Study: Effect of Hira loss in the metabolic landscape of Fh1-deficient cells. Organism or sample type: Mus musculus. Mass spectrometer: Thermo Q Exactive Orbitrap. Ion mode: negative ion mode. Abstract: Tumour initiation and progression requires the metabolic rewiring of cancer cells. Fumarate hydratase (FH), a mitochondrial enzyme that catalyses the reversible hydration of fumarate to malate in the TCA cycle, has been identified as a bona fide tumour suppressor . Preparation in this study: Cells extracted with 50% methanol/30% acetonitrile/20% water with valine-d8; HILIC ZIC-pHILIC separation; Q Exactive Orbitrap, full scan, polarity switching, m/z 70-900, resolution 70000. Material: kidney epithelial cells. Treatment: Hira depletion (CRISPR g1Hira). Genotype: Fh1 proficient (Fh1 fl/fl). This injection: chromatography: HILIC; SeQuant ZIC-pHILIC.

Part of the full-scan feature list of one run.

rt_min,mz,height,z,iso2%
16.88,625.768,3.8e5,-,-
16.88,418.859,3.7e5,-,-
16.88,584.808,3.7e5,-,-
16.88,384.359,3.7e5,-,-
16.88,542.804,2.9e5,-,-
16.88,498.846,2.8e5,-,-
16.90,636.759,1.3e6,1,-
16.90,689.741,1.2e6,-,-
16.90,372.879,1.1e6,-,-
16.90,477.812,1.0e6,1,-
16.90,684.739,9.6e5,-,-
16.90,656.754,7.4e5,1,-
16.90,359.872,7.0e5,-,-
16.90,591.764,6.6e5,-,-
16.90,312.895,6.4e5,-,-
16.90,161.958,6.3e5,-,-
16.90,717.725,6.2e5,-,-
16.90,664.743,6.1e5,-,-
16.90,481.831,6.1e5,-,-
16.90,600.782,5.8e5,-,-
16.90,405.852,5.7e5,-,-
16.90,206.929,5.6e5,-,-
16.90,686.737,5.3e5,-,-
16.90,478.843,4.3e5,-,-
16.90,752.709,4.3e5,-,-
16.90,266.914,4.2e5,-,-
16.90,439.857,4.0e5,-,-
16.90,803.693,3.9e5,-,-
16.90,494.817,3.8e5,-,-
16.90,484.832,3.8e5,-,-
16.90,253.907,3.7e5,-,-
16.90,364.362,3.5e5,-,-
16.90,561.795,3.0e5,-,-
16.90,413.839,3.0e5,-,-
16.90,790.703,2.9e5,-,-
16.90,104.212,2.8e5,-,-
16.90,77.721,2.7e5,-,-
16.90,87.719,2.4e5,-,-
16.90,342.884,2.4e5,-,-
16.90,521.823,2.0e5,-,-
16.92,180.933,1.2e6,-,-
16.92,293.899,8.3e5,-,-
16.92,485.799,7.0e5,-,-
16.92,162.948,5.4e5,-,-
16.92,697.728,5.2e5,-,-
16.92,678.751,4.7e5,-,-
16.92,187.935,4.0e5,-,-
16.92,326.910,3.6e5,-,-
16.92,725.712,3.2e5,-,-
16.92,768.683,3.0e5,-,-
16.92,183.935,2.8e5,-,-
16.92,290.895,2.8e5,-,-
16.94,284.899,1.1e6,-,-
16.94,540.780,8.3e5,-,-
16.94,388.853,8.1e5,-,-
16.94,272.902,7.9e5,-,-
16.94,700.712,7.1e5,-,-
16.94,888.623,5.7e5,-,-
16.94,652.733,5.2e5,1,-
16.94,599.751,4.9e5,-,-
16.94,611.759,4.9e5,-,-
16.94,705.714,4.5e5,-,-
16.94,672.730,4.5e5,-,-
16.94,534.772,4.2e5,-,-
16.94,497.805,3.8e5,-,-
16.94,874.647,3.1e5,-,-
16.94,493.786,3.0e5,-,-
16.94,744.702,2.9e5,-,-
16.94,620.745,2.7e5,-,-
16.94,713.701,2.6e5,-,-
16.94,678.692,2.5e5,-,-
16.94,890.621,2.5e5,-,-
16.94,616.755,2.4e5,-,-
16.94,271.900,2.1e5,-,-
16.94,198.963,1.2e5,-,-
16.96,391.843,1.1e6,1,-
16.96,325.868,6.5e5,-,-
16.96,285.876,6.4e5,-,-
16.96,440.804,6.1e5,1,-
16.96,203.930,6.1e5,-,-
16.96,622.764,6.0e5,-,-
16.96,610.723,5.7e5,-,-
16.96,431.833,5.3e5,-,-
16.96,638.738,4.7e5,-,-
16.96,375.845,4.2e5,-,-
16.96,162.955,4.1e5,-,-
16.96,490.782,3.9e5,-,-
16.96,288.875,3.6e5,-,-
16.96,716.686,3.5e5,-,-
16.96,399.831,3.2e5,-,-
16.96,539.785,3.0e5,-,-
16.96,394.840,2.5e5,-,-
16.96,407.815,2.3e5,-,-
16.96,184.947,1.9e5,-,-
16.96,718.684,1.9e5,-,-
16.96,184.936,1.9e5,-,-
16.96,262.917,1.9e5,-,-
16.96,500.806,1.5e5,-,-
16.98,464.765,9.3e5,-,-
16.98,184.930,8.9e5,-,-
